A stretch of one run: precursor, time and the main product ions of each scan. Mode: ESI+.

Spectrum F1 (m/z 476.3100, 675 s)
441.2677:100 413.2737:60 200.2001:57 318.2441:56 231.1397:55 455.2792:52 367.2685:51 221.1558:49 471.1147:43 245.0906:43 240.0489:40 236.8198:40 255.3142:38 148.1142:35 388.7914:35 254.1723:34 267.8957:34

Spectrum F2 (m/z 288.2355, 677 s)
288.2377:100 271.2089:77 106.1236:21 270.1633:19 227.2773:11 245.2208:6 260.2301:4 176.9561:4 178.0647:3 259.1394:3 244.2772:2 241.1472:2 228.2079:2 253.2204:2

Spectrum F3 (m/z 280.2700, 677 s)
280.2667:100 263.2398:72 245.2291:56 95.0866:17 109.1024:16 123.1182:11 114.0926:9 97.1023:9 149.1340:8 135.1183:8 128.1084:8 165.1655:8 161.1342:8 179.1813:7 121.1025:7 137.1339:7 163.1499:7 133.1027:7

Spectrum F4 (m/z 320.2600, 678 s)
303.2618:100 302.2069:55 192.0421:16 191.0188:13 275.3062:9 164.1102:6 266.1266:5 264.2359:5 288.1408:5 245.1768:4 173.1066:4 279.1771:4 180.0240:3 256.1685:3

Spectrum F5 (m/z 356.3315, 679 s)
286.0137:100 287.0085:29 246.1873:28 327.2644:26 317.3771:25 231.1904:24 241.1933:23

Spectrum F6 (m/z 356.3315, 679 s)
338.2366:100 339.1978:46 324.1409:35 296.1977:31 311.1866:28 310.2399:26 284.1697:18 268.1226:16 321.1556:14 274.1986:13 269.0932:12 320.2260:11 318.2549:11 327.0186:10 298.1470:9 300.0519:9 103.1135:9 336.3223:8

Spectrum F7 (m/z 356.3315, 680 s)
339.2652:100 338.3028:90 324.2530:44 296.2011:44 311.1697:43 310.2581:27 292.2014:22 313.1083:21 268.1493:20 274.1567:18 186.2304:17 320.3659:15 298.3346:15 148.0830:14 286.0088:13 299.1953:12 254.1595:12 267.1801:12

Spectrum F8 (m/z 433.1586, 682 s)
433.1587:100 245.0000:17 377.0956:11 147.1184:9 321.0320:7 279.1174:3 223.0542:3 215.1453:2 189.1658:2 163.0174:1 98.9853:1 161.1340:1 226.9890:1 151.0170:1 159.0823:1 133.1027:1 181.0279:1 91.0553:1

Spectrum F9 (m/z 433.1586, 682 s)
377.0641:100 320.9821:39 279.0771:32 244.9163:16 222.9771:12 215.1539:9 335.1498:8 159.0668:3 147.1097:3 226.9609:3 192.9743:2 187.0844:2

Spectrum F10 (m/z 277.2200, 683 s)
259.1581:100 165.1096:46 241.1742:41 231.1812:29 221.0880:27 149.0890:26 179.0587:20 207.1031:19 135.0673:19 163.1334:18 260.1784:15 161.0726:15 175.0767:12 193.1803:12 147.0918:11 151.1196:10 217.1216:10 121.0287:9

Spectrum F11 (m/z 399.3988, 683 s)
200.1295:100 299.1270:28 381.3011:12 199.1480:6 191.1389:6 255.2482:3 353.2534:2 327.2051:2 200.8208:2

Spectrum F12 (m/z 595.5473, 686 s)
396.2356:100 578.2517:28 586.9034:27 369.3127:19 539.3412:18 577.2637:16 563.4205:11 535.2402:7 560.4219:6 537.5036:5 233.1190:5 579.3522:4 497.3730:4 558.0266:4 508.9450:3 370.1903:3 300.2858:3 309.2680:3

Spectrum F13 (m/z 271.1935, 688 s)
217.1456:100 199.1350:59 271.1927:55 153.1290:39 135.1182:27 253.1825:15 181.1242:7 163.1133:6 171.1397:4 97.0658:3 235.1719:3 95.0866:2 121.1025:2

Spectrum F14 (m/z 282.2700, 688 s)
282.2725:100 247.2355:12 265.2462:12 223.2350:4 96.0902:3 95.0864:3 164.1558:2 103.8635:2 272.7065:2 127.0592:2 123.0584:2 141.0319:1

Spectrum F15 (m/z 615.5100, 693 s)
598.4731:100 597.4759:98 557.3826:56 416.3130:52 559.0997:33 579.5199:27 606.3640:26 547.2290:18 320.3888:18 318.2357:16 607.5084:16 603.6868:15 336.3851:15 580.2971:14 529.3251:11 533.4679:10 267.1817:10 595.4879:10

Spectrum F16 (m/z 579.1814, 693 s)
579.1819:100 523.1181:81 391.0229:60 358.9965:56 547.1547:47 260.9950:35 449.1532:33 369.1861:17 147.1184:17 331.0009:17 491.0913:14 467.0550:13 393.0902:6 239.0493:5 295.1128:4 211.0023:4 189.1660:4 275.0110:3

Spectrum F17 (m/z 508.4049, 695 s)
453.1364:100 449.1945:37 491.3988:19 490.3362:17 309.2431:16 499.4378:9 476.1951:8 223.0445:7 463.3303:6 360.2441:6 279.0899:6 473.2941:6 450.3274:5 397.1755:5 200.2479:5 500.0604:5 238.1891:4 448.3581:4

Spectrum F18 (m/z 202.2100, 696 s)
202.2094:100 116.0166:1

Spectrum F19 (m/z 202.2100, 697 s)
88.0910:100 102.0751:66 117.0987:58 130.0250:26 159.1185:5 80.1019:3 126.1431:3

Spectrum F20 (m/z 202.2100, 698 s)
88.0160:100 103.1041:54 102.1155:50 89.1145:33 117.1278:19 100.1256:16 131.0934:14 145.1230:11 116.1071:10 115.1243:9 164.1430:9 130.0532:8 81.0836:6 112.0994:5 128.0659:5 178.0136:3 98.1239:3 182.2138:3

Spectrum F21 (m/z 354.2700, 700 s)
103.0766:100 264.2076:35 282.2183:31 246.1801:26 228.1704:19 245.1770:17 227.1663:10 174.8006:8 90.9315:7 93.1037:7 333.3733:6 164.9238:6 325.0933:6 207.9448:6

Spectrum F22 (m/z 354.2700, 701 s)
282.1857:100 103.1228:32 337.3137:29 281.1870:28 336.3131:27 175.0598:20 309.3012:14 266.9923:11 322.2419:10 295.2455:7 318.2879:7 228.2179:6 227.2393:6 282.9107:4 308.3845:4 300.2328:3 294.1777:2 181.0898:2

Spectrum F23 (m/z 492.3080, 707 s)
447.4116:100 194.9961:94 475.3933:65 474.3726:42 432.0992:18 429.2103:17 483.9582:17 293.1509:15 460.3254:14 436.3319:10 116.8935:9 456.2950:9 286.0752:9 457.3373:9 482.8791:9 421.2751:8 451.3100:8 282.2997:7

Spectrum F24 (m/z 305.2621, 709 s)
287.2203:100 151.0753:38 288.2477:33 286.3120:18 249.1830:17 277.2701:15 179.0645:14 259.2834:14 273.1761:12 245.2930:9 235.1834:9 133.1369:8 243.2424:8 231.1767:8 161.0946:6 207.2397:5 89.0765:5 193.1104:5

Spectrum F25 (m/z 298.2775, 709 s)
280.2735:100 281.2345:24 226.2014:20 263.2223:17 225.1966:8 245.2148:5

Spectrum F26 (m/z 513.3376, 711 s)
495.4456:100 313.1758:88 314.1179:86 496.4637:68 453.4647:50 481.3378:34 387.3356:21 494.6681:16 437.4780:15 504.2511:15 455.3494:14 471.3953:13 468.2711:12 436.4550:11 457.3187:11 501.2350:10 477.3976:9 315.1586:9

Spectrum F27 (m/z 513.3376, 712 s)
313.1389:100 314.2567:91 495.3993:69 496.4682:48 453.3119:40 387.3497:39 494.7591:33 481.3607:29 504.5615:25 455.4411:20 468.4228:18 367.3585:11 501.3052:10 479.4129:9 503.4302:9 424.3008:8 327.0760:8 383.3724:8

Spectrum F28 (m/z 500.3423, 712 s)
483.3069:100 427.2886:95 455.2813:81 409.2778:51 437.2730:48 500.3421:36 181.1239:33 354.1941:24 153.0926:18 419.2625:17 301.1468:15 301.1831:13 353.1896:13 391.2668:12 135.1181:9 165.0330:9 153.1289:8 349.2202:8

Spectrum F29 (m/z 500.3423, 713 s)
455.3099:100 483.3498:18 437.3095:12 409.3597:5 427.3198:5 301.1602:4 419.3330:3 181.0854:2 349.2899:2 444.2967:2

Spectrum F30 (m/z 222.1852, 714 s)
222.1850:100 190.1247:5 176.1167:3 165.0549:2 194.1288:2 200.2010:2 108.1476:1 156.0474:1 156.1560:1

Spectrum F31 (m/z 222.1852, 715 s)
204.1939:100 194.1473:85 205.2113:65 165.1071:60 123.0955:33 166.1474:29 85.0557:27 177.1009:21 134.8751:20 148.1108:17 187.1727:17 162.1726:16 176.1886:15 163.1695:10 190.0014:10 107.1282:9 133.0748:8 154.0694:6

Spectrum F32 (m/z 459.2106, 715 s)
459.2111:100 353.1914:58 403.1479:28 165.0330:12 297.1284:9 241.0650:5 107.0269:2 331.1339:2 173.0745:2 347.0841:1

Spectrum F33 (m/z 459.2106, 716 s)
403.1443:100 353.1866:65 387.2039:21 441.3116:8 297.1830:4 347.1219:3 395.2982:3 413.4319:3 442.4145:3 354.1741:2

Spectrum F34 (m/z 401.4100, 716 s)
243.1171:100 299.1802:43 355.2668:10 383.2551:4 227.1079:4 363.2290:4 333.0829:3 380.7192:3 268.8647:3 271.2511:3 95.9112:3 352.3773:3 134.1509:3 384.7604:2

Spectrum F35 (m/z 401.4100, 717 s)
299.1751:100 383.2886:64 243.1116:61 201.1901:43 355.2877:30 202.1624:24 384.3472:16 369.3082:14 345.2500:11 356.3226:9 363.3060:8 301.2700:7 331.1496:6 341.3207:6 257.1852:5 300.2892:5 338.4043:5 227.1995:5

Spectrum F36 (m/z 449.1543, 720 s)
393.0922:100 337.0284:48 99.0275:42 260.9940:31 147.1185:18 197.0053:14 354.1941:10 392.1519:7 120.9837:5 179.0493:5 369.1666:5 315.1396:4 257.0435:4 181.0104:4 178.9948:4 189.1655:4 417.1676:3 178.0408:3

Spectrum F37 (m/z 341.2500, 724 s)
128.1083:100 166.1369:34 324.2199:16 197.1193:16 277.2189:15 179.1448:15 165.1291:13 133.1026:11 95.0866:9 109.1023:9 151.1134:9 107.0867:8 154.1241:8 182.1193:8 123.1182:8 278.2144:8 125.0974:7 249.2238:7

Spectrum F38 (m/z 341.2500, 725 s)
293.2160:100 324.1886:76 128.0765:67 278.1937:46 294.1919:26 323.2163:24 182.1063:21 166.1201:19 296.2598:18 275.2249:13 295.2243:9 260.2184:9 194.0787:8 277.2548:8 309.1490:7 306.1803:7 83.0972:6 288.1712:6

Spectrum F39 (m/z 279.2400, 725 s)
262.2277:100 95.0867:76 109.1025:71 123.1182:53 261.2244:50 244.2170:39 121.1027:34 147.1182:30 243.2133:24 149.1342:22 137.1341:22 135.1181:20 161.1344:19 107.0867:17 163.1500:16 99.0817:16 165.1291:14 97.1025:12

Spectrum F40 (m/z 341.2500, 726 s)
293.2321:100 324.2219:68 128.1113:61 278.2444:32 296.2720:20 294.2098:18 323.2953:18 182.1012:16 166.1404:16 306.2974:9 275.2079:8 260.2305:8 295.2546:7 194.1439:6 309.1888:6 277.2158:6 281.3195:5 114.0964:5

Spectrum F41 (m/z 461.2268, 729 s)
461.2267:100 353.1916:44 405.1638:16 165.0331:8 297.1285:4 241.0651:3 109.0427:1 175.0902:1

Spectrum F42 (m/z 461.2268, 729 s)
405.1703:100 353.1733:94 353.8336:6 297.1849:3 349.1656:3

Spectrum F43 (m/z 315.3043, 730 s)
298.2189:100 187.1142:79 297.1890:58 297.2244:40 243.1435:38 200.9341:35 168.9075:34 216.9693:34 104.1040:33 213.7706:30

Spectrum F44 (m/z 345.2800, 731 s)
95.0866:100 141.1289:89 97.1022:86 109.1023:84 123.1181:71 168.1037:55 121.1024:48 245.2289:48 147.1184:44 133.1025:43 111.1181:41 263.2399:39 135.1183:35 107.0866:34 149.1342:29 142.1243:29 161.1340:28 125.0974:28

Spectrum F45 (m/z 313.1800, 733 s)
296.2068:100 295.2529:47 267.2851:17 257.1258:13 253.2224:7 241.1392:6 281.2532:5 278.1892:5 277.2872:5 201.1091:4 271.2444:3 213.0663:3 275.1609:3 239.2368:3 205.1462:2

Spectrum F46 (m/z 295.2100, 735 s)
278.2226:100 170.1192:19 260.2118:18 232.2165:15 171.1228:14 277.2169:13 222.1228:11 152.1166:11 107.0868:10 151.1132:9 204.1118:9 242.2004:8 109.1021:7 148.1216:7 93.0709:7 95.0859:6 180.1485:6 135.1189:6

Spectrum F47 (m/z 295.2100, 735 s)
278.1633:100 277.2929:59 222.0898:42 170.1199:16 221.0956:15 171.1041:14 211.1504:9 260.2361:9 242.2530:5 210.1884:4 259.2178:3 225.2071:3 249.2398:2

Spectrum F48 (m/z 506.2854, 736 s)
461.2264:100 353.1912:45 405.1635:16 165.0329:11 297.1282:5 241.0649:3

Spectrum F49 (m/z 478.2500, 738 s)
200.1717:100 422.2557:78 201.1679:77 461.2831:76 202.1932:51 460.3258:50 469.9984:39 446.2656:27 421.2016:24 443.3278:22 433.3515:14 418.2806:13 442.4487:13 415.3426:11 278.3232:10 423.2817:10 279.2631:8 420.3813:7

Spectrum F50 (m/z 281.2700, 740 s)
264.2667:100 246.2236:41 263.2801:13 245.2886:3 225.1494:2 166.1607:2

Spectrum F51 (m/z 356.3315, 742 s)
286.0134:100 285.0141:40 116.0541:40 220.0628:24 219.0596:22 287.0094:20 170.1552:15 156.1032:13 308.8628:12 281.8003:11 318.1292:10

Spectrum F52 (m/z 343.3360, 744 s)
280.2673:100 326.1621:40 325.2241:38 298.3570:37 243.1911:25 297.2429:12 295.3128:11 313.0964:8 271.2610:8 283.1614:7 171.1810:7 307.2409:6 308.2838:5 213.2154:5 269.2125:5 281.0118:4 315.3434:4 326.8495:4

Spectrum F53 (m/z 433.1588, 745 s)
433.1585:100 244.9999:16 377.0954:13 147.1184:9 321.0319:7 279.1173:3 223.0544:3 215.1454:2 98.9852:2 189.1656:2 117.0111:1 226.9892:1 161.1341:1 163.0170:1 151.0168:1 133.1025:1 159.0823:1 147.0221:1

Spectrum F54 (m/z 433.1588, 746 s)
377.1136:100 321.0271:42 279.0718:25 244.9692:11 215.1315:10 223.0339:10 335.1558:7 416.3724:4 415.2736:4 159.1445:3 322.9388:3 271.2139:3 227.0180:2 147.0934:2

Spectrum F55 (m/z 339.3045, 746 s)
294.2213:100 321.2418:88 267.2758:15 322.2163:9 307.1770:7 303.2224:6 295.0123:6 293.1315:5 283.1462:5 279.1980:5 297.2434:4 285.1530:3 275.1327:3 223.2191:2 249.1632:2

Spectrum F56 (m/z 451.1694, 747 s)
395.1060:100 331.1342:98 387.1975:66 433.1588:59 451.1694:55 377.0957:41 165.0330:18 339.0430:14 231.0805:9 369.1868:9 321.0320:6 175.0172:6 313.1232:5 245.0001:4 117.0112:4 135.0220:4 275.0708:3 199.0388:3

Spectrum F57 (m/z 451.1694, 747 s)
395.1139:100 387.2090:67 433.1783:56 331.1515:6 395.8260:4 387.8536:3 377.1526:3 433.8737:2

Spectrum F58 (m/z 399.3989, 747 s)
213.0570:100 152.0697:45 270.1532:34 199.0752:29 269.1508:28 140.0697:20 142.9401:19 214.0596:18 182.0992:13 271.0310:12 363.2287:12 237.8943:11 98.9848:11 192.8275:10 94.0549:10 90.9544:10 99.9951:8

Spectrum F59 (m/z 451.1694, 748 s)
395.1008:100 387.2012:67 433.1490:58 331.1636:6 395.8315:4 387.8774:3 377.1416:3

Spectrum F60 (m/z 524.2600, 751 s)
451.2093:100 482.2128:86 507.2840:67 506.3186:44 469.1964:40 492.3287:14 515.2397:12 479.1941:9 438.3405:9 461.4078:8 464.1399:8 516.2688:7 493.3273:6 505.7004:6 454.7584:6 513.1744:5 481.2648:5 466.4351:5

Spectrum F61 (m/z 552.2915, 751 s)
451.1693:100 395.1059:20 387.1973:15 433.1587:11 331.1335:4

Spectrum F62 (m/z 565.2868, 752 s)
451.1699:100 509.2336:24 310.3124:17 195.0392:14 395.1060:13 433.1614:13 282.2803:13 223.0525:12 509.1699:11 279.1176:10 387.1937:10 271.2074:10 536.9652:8 144.9991:7 165.8386:7 299.3108:7 280.3392:7 308.0599:6

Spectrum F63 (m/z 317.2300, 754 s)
300.2357:100

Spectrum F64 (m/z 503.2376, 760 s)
503.2373:100 217.1012:49 447.1742:47 353.1913:14 371.2026:3 297.1283:3 165.0329:3 315.1392:2 149.0378:2 135.1183:2 391.1110:2 241.0651:1 235.1119:1

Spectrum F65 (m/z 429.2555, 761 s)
98.9853:100 383.2972:54 359.0317:45 149.0463:27 411.2916:21 233.1563:19 105.0710:16 341.0217:15 208.9550:13 175.1498:12 167.0574:12 219.1394:11 201.1296:8 229.1624:6 139.0753:6 393.2778:5 353.2578:5 215.1441:5

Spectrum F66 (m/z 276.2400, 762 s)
259.2083:100 241.1976:39 161.1342:34 175.1496:23 149.1343:21 147.1176:21 135.1188:18 217.1982:14 163.1497:13 231.2118:12 121.1025:8 119.0871:8 258.2235:6 107.0871:6 105.0719:5 99.1163:5 170.8074:4

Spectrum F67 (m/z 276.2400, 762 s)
259.2205:100 241.1937:24 258.2941:12 149.0774:7 161.1572:7 163.1604:6 135.1675:5 220.2022:4 175.2285:4 221.1948:3 207.1684:3 217.0545:3 203.1811:3 151.0368:3 147.0764:3 177.1433:2

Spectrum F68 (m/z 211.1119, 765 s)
193.1803:100 154.9852:47 194.2224:39 99.1147:25 137.0973:10 175.1618:10 169.1219:9 179.0897:8 109.0839:5 147.0587:4 111.1508:3 170.0895:2 128.9532:2 167.1756:2

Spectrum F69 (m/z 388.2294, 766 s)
332.1374:100 342.2545:47 262.1908:41 331.1324:26 344.2696:23 261.1870:18 274.1909:14 253.2187:13 133.0872:8 371.2334:8 260.1752:8 328.1987:7 296.2475:6 370.2661:5 206.0301:5 273.1870:5 315.0471:5 215.0521:5

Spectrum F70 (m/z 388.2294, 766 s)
344.2334:100 332.0982:81 371.2502:53 343.2471:41 262.1731:37 342.2256:30 370.2252:25 331.0705:22 261.2289:14 316.2897:10 296.2427:7 352.2239:7 259.2341:7 315.2376:6 163.1671:5 353.2019:5 341.2357:5 328.2741:4

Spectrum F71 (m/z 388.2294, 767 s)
344.2869:100 332.1595:69 371.2272:66 343.2264:48 342.2550:38 262.1525:37 370.1582:36 331.1528:19 352.2988:16 261.1826:13 298.2823:13 296.2883:10 260.2305:8 328.0210:8 316.2438:7 163.0445:6 353.3639:5 341.2897:5

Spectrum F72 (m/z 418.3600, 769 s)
373.2007:100 372.1898:16 355.3583:9 401.2536:8 400.4450:6 358.3395:3 289.2168:3

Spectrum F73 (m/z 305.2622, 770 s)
287.1720:100 288.1468:56 270.2398:30 151.1284:22 249.1580:19 277.2806:17 242.1714:13 273.1811:11 245.0902:10 179.0791:7 269.2951:7 127.0690:6 205.1931:6 259.2993:6 160.9408:6 189.1956:5 153.2018:5 89.1244:5

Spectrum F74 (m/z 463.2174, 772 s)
407.1066:100 201.1636:89 446.3670:87 355.2028:58 445.3911:57 266.9240:56 93.9813:53 379.3191:52 195.8352:50 207.1721:48 137.1169:46 149.1357:45 284.9056:43 171.8166:41

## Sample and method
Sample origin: Mus musculus
Mass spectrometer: LTQ Orbitrap Velos
Preparation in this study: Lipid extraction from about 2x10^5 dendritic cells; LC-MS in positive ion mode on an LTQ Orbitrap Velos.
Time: 0 h
Method: lipidomics, positive mode, LTQ Orbitrap Velos
Treatment: untreated
Material: dendritic cells
Title: Mouse dendritic cell lipidome response to wild-type West Nile virus (WNV-NY)
